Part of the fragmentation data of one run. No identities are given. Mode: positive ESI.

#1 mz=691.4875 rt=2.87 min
"ProductMz","RA"
"87.045","35"
"286.316","30"
"311.303","56"
"312.150","100"
"312.305","31"
"355.321","26"
"463.129","35"
"535.339","26"
"541.265","37"
"557.249","38"
"571.329","82"
"635.414","32"
"636.278","34"
"663.558","21"
"675.421","42"

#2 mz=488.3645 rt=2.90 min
"ProductMz","RA"
"149.090","12"
"211.100","6"
"216.919","5"
"249.136","5"
"289.169","2"
"362.309","7"
"370.326","2"
"389.295","7"
"423.283","5"
"439.285","4"
"444.252","4"
"445.416","3"
"486.694","2"
"488.370","100"

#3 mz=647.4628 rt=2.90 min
"ProductMz","RA"
"83.082","22"
"85.062","17"
"87.042","41"
"133.098","17"
"274.064","33"
"292.061","15"
"298.094","17"
"301.206","17"
"343.753","26"
"345.160","19"
"356.150","7"
"379.271","7"
"541.271","24"
"547.344","12"
"559.308","14"
"581.337","21"
"633.663","6"
"647.454","100"

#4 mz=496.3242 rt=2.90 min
"ProductMz","RA"
"88.077","3"
"165.103","3"
"197.071","3"
"201.126","1"
"203.125","3"
"256.258","5"
"281.218","2"
"294.235","3"
"322.889","1"
"323.218","1"
"332.303","3"
"351.363","2"
"360.296","4"
"361.246","3"
"377.146","5"
"479.310","1"
"484.761","2"
"496.328","100"

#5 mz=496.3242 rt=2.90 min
"ProductMz","RA"
"87.041","10"
"184.204","16"
"193.090","5"
"195.075","5"
"203.220","6"
"256.261","40"
"257.267","4"
"258.222","25"
"259.225","8"
"262.242","9"
"267.154","7"
"274.266","6"
"331.275","4"
"340.190","6"
"377.152","16"
"378.144","3"
"468.306","4"
"496.331","100"

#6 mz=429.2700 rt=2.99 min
"ProductMz","RA"
"85.096","4"
"132.050","6"
"166.098","5"
"256.263","2"
"304.051","3"
"311.270","1"
"429.274","100"

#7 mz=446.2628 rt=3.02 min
"ProductMz","RA"
"57.071","100"
"67.053","81"
"81.067","66"
"91.051","38"
"92.058","8"
"111.123","46"
"121.061","61"
"149.044","57"
"179.101","37"
"208.093","37"
"284.288","92"
"354.350","48"
"431.073","5"

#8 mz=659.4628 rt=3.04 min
"ProductMz","RA"
"135.090","2"
"351.357","2"
"355.106","1"
"465.310","1"
"555.316","1"
"591.436","1"
"592.430","2"
"594.038","1"
"655.292","1"
"657.534","1"
"659.472","100"

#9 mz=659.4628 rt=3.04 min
"ProductMz","RA"
"85.100","1"
"222.153","1"
"240.182","1"
"308.290","4"
"330.162","1"
"353.369","2"
"375.194","3"
"384.121","1"
"403.127","4"
"448.214","3"
"454.125","2"
"517.390","1"
"593.360","1"
"614.453","1"
"642.471","1"
"654.671","2"
"657.914","1"
"659.470","100"

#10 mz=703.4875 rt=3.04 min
"ProductMz","RA"
"109.066","17"
"341.133","6"
"430.929","8"
"568.158","3"
"636.312","7"
"686.032","10"
"699.484","2"
"700.937","4"
"703.490","100"

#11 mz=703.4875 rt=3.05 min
"ProductMz","RA"
"160.029","16"
"288.991","3"
"289.296","6"
"289.996","3"
"425.477","3"
"466.213","2"
"526.372","7"
"571.253","5"
"582.348","1"
"585.380","4"
"631.453","9"
"637.350","3"
"703.491","100"

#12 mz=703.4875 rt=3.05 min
"ProductMz","RA"
"57.067","100"
"140.068","30"
"238.142","42"
"249.109","58"
"310.088","31"
"344.321","24"
"347.262","32"
"355.243","20"
"371.270","22"
"390.296","21"
"407.233","82"
"447.304","32"
"447.352","32"
"519.264","47"
"613.573","66"
"648.168","24"
"686.456","44"
"699.053","27"

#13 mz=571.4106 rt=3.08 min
"ProductMz","RA"
"257.266","5"
"568.266","3"
"571.416","100"

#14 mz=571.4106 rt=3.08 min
"ProductMz","RA"
"133.086","6"
"214.047","4"
"256.265","13"
"347.131","9"
"528.122","8"
"529.369","4"
"571.414","100"

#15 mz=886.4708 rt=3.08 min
"ProductMz","RA"
"150.949","2"
"467.043","1"
"612.230","1"
"620.323","1"
"669.361","1"
"669.656","1"
"683.289","2"
"830.080","1"
"830.425","3"
"831.422","1"
"859.560","2"
"872.145","2"
"881.543","4"
"881.767","2"
"882.743","3"
"882.913","2"
"886.478","100"

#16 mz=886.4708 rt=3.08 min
"ProductMz","RA"
"59.050","6"
"158.123","4"
"538.169","3"
"555.194","3"
"563.249","6"
"595.920","9"
"612.262","5"
"615.930","4"
"668.332","4"
"681.469","5"
"687.536","3"
"726.510","4"
"803.478","3"
"830.418","15"
"831.415","15"
"832.425","7"
"834.013","4"
"886.483","100"

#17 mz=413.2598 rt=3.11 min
"ProductMz","RA"
"57.070","61"
"69.067","25"
"73.046","52"
"81.977","11"
"131.054","26"
"157.127","35"
"171.003","35"
"190.019","65"
"203.058","22"
"228.237","27"
"247.129","47"
"256.260","21"
"301.151","100"
"302.136","43"
"303.146","52"

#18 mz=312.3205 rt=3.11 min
"ProductMz","RA"
"303.966","100"

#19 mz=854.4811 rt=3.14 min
"ProductMz","RA"
"219.171","100"
"375.100","68"
"552.498","91"
"638.573","23"
"852.644","47"

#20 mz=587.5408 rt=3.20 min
"ProductMz","RA"
"450.337","2"
"587.549","100"

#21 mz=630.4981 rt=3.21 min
"ProductMz","RA"
"159.071","5"
"279.108","3"
"286.170","4"
"489.338","3"
"575.260","5"
"613.472","2"
"616.066","3"
"627.291","4"
"630.503","100"

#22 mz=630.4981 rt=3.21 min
"ProductMz","RA"
"71.083","5"
"230.089","4"
"250.172","6"
"257.144","12"
"267.147","4"
"286.155","10"
"290.185","2"
"302.121","15"
"308.296","7"
"310.186","13"
"344.366","3"
"370.904","3"
"371.277","3"
"387.318","7"
"471.219","6"
"519.195","9"
"614.497","4"
"630.504","100"

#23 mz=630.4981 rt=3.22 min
"ProductMz","RA"
"57.070","58"
"102.092","48"
"206.088","35"
"306.283","9"
"308.294","70"
"309.293","15"
"310.297","7"
"321.244","6"
"341.160","13"
"350.262","13"
"354.332","10"
"378.134","20"
"390.279","15"
"554.492","14"
"566.336","21"
"596.409","25"
"613.579","6"
"630.497","100"

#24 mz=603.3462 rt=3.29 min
"ProductMz","RA"
"133.088","1"
"181.081","1"
"250.173","2"
"327.328","1"
"351.264","2"
"377.148","2"
"429.317","1"
"555.427","2"
"603.355","100"

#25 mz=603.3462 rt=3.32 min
"ProductMz","RA"
"199.187","1"
"250.183","1"
"349.092","1"
"376.309","2"
"385.719","1"
"471.741","1"
"599.663","1"
"599.909","1"
"600.841","1"
"603.351","100"

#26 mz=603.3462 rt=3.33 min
"ProductMz","RA"
"55.055","3"
"138.090","2"
"157.158","6"
"250.178","1"
"306.239","2"
"376.331","4"
"411.336","1"
"431.302","1"
"437.312","1"
"539.356","1"
"560.846","1"
"597.186","1"
"603.352","100"

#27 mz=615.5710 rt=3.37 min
"ProductMz","RA"
"111.120","1"
"167.115","1"
"181.121","1"
"189.121","3"
"195.124","1"
"205.076","1"
"228.229","2"
"253.191","1"
"281.261","2"
"301.281","1"
"306.072","3"
"335.231","1"
"353.344","3"
"355.355","1"
"376.251","1"
"561.363","1"
"603.252","1"
"615.578","100"

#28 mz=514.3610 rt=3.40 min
"ProductMz","RA"
"125.131","6"
"150.056","5"
"151.144","5"
"163.151","4"
"179.099","6"
"183.114","9"
"227.186","4"
"251.177","9"
"252.188","10"
"253.189","9"
"297.249","4"
"307.245","5"
"351.300","5"
"377.318","85"
"378.320","28"
"390.236","7"
"500.364","7"
"514.368","100"

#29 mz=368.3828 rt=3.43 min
"ProductMz","RA"
"57.069","8"
"68.056","8"
"267.011","2"
"287.087","1"
"326.145","3"
"338.355","5"
"355.064","12"
"368.388","100"

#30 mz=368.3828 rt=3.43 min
"ProductMz","RA"
"67.052","6"
"104.108","7"
"110.105","10"
"266.995","4"
"267.996","3"
"312.324","6"
"314.334","8"
"324.320","3"
"325.330","17"
"340.107","6"
"368.387","100"

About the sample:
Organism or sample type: Antarctic bacteria
MS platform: Agilent QTOF
Study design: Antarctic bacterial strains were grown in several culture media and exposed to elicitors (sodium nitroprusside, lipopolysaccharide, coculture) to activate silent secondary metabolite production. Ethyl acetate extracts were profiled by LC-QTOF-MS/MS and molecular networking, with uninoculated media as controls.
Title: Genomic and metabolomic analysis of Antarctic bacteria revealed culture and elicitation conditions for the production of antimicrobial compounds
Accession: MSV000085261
